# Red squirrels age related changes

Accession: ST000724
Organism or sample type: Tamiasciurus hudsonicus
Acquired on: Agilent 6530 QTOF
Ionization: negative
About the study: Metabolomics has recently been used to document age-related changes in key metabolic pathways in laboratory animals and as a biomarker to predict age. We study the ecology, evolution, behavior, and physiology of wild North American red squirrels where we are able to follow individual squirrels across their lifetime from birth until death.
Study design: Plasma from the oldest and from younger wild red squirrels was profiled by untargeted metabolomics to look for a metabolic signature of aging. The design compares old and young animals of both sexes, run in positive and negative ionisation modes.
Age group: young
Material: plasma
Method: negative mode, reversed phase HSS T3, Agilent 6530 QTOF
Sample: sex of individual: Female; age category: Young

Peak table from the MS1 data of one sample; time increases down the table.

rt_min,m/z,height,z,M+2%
22.65,231.932,1.2e3,-,-
22.65,929.540,1.2e3,1,-
22.65,449.316,1.1e3,-,-
22.65,455.253,1.0e3,-,-
22.65,688.342,9.7e2,-,-
22.65,337.153,2.5e3,-,-
22.65,365.246,2.5e3,-,-
22.65,359.177,2.3e3,-,-
22.65,437.192,1.9e3,-,-
22.65,730.398,1.7e3,-,-
22.65,287.223,1.7e3,-,-
22.65,375.269,1.5e3,-,-
22.65,341.143,1.4e3,-,-
22.65,461.327,1.4e3,-,-
22.65,384.255,1.3e3,-,-
22.65,325.270,1.3e3,-,-
22.65,420.119,9.9e2,-,-
22.66,670.392,2.2e3,1,-
22.66,618.378,2.0e3,-,-
22.66,440.288,2.0e3,1,-
22.66,307.226,1.9e3,-,-
22.66,627.333,1.5e3,-,-
22.66,716.410,1.2e3,-,-
22.66,353.301,1.1e3,-,-
22.66,405.300,1.0e3,-,-
22.66,439.127,9.7e2,-,-
22.67,474.174,5.4e3,1,-
22.67,401.290,4.2e3,-,-
22.67,625.425,2.7e3,-,-
22.67,449.149,2.5e3,-,-
22.67,892.568,2.4e3,-,-
22.67,594.374,2.3e3,-,-
22.67,488.151,2.3e3,1,-
22.67,373.310,2.2e3,1,-
22.67,698.326,2.1e3,1,-
22.67,657.511,1.5e3,-,-
22.68,707.368,1.8e3,1,-
22.68,355.285,1.5e3,-,-
22.69,430.145,2.3e3,-,-
22.70,645.369,1.3e3,-,-
22.70,714.505,1.3e3,1,-
22.70,573.490,3.9e3,1,25
22.70,764.568,2.5e3,1,-
22.70,570.577,1.8e3,-,-
22.70,469.267,1.3e3,-,-
22.71,548.296,5.1e3,1,-
22.71,587.507,5.0e3,1,-
22.71,309.204,3.7e3,-,-
22.71,414.172,3.3e3,-,-
22.71,173.925,1.7e3,-,-
22.71,389.150,1.3e3,-,-
22.71,656.313,1.0e3,-,-
22.71,173.959,9.8e2,-,-
22.71,231.929,9.8e2,-,-
22.72,659.506,2.9e3,1,-
22.72,494.327,2.1e3,-,-
22.72,283.263,1.9e3,-,-
22.72,698.319,1.9e3,-,-
22.72,562.338,1.3e3,-,-
22.72,674.527,1.0e3,-,-
22.73,395.221,5.7e3,-,-
22.73,704.339,5.2e3,-,-
22.73,734.423,5.1e3,1,-
22.73,967.635,2.5e3,-,-
22.73,628.325,2.1e3,-,-
22.73,490.163,1.6e3,-,-
22.73,694.312,1.5e3,-,-
22.73,956.983,1.1e3,-,-
22.74,943.636,5.2e3,1,76
22.74,403.159,4.9e3,-,-
22.74,650.523,3.8e3,-,-
22.74,685.402,3.5e3,-,-
22.74,653.450,2.8e3,-,-
22.74,968.645,2.6e3,1,-
22.74,439.272,1.1e3,-,-
22.75,673.443,4.9e3,1,-
22.75,922.643,2.5e3,1,33
22.75,907.671,2.4e3,1,-
22.75,404.162,2.4e3,-,-
22.75,402.292,2.1e3,-,-
22.75,691.406,2.0e3,1,-
22.75,938.577,1.8e3,1,-
22.75,682.393,1.7e3,1,-
22.75,724.405,1.5e3,-,-
22.75,455.318,1.4e3,-,-
22.75,684.416,1.4e3,-,-
22.75,149.994,1.3e3,-,-
22.75,439.335,1.2e3,-,-
22.75,457.160,1.1e3,-,-
22.75,466.168,4.2e3,-,-
22.75,422.133,3.2e3,-,-
22.75,179.056,2.2e3,-,-
22.75,153.869,2.2e3,-,-
22.75,132.940,2.2e3,-,-
22.75,425.161,1.7e3,-,-
22.75,215.034,1.6e3,-,-
22.75,321.176,1.6e3,-,-
22.75,901.649,1.4e3,-,-
22.75,725.583,1.2e3,-,-
22.75,458.142,1.1e3,-,-
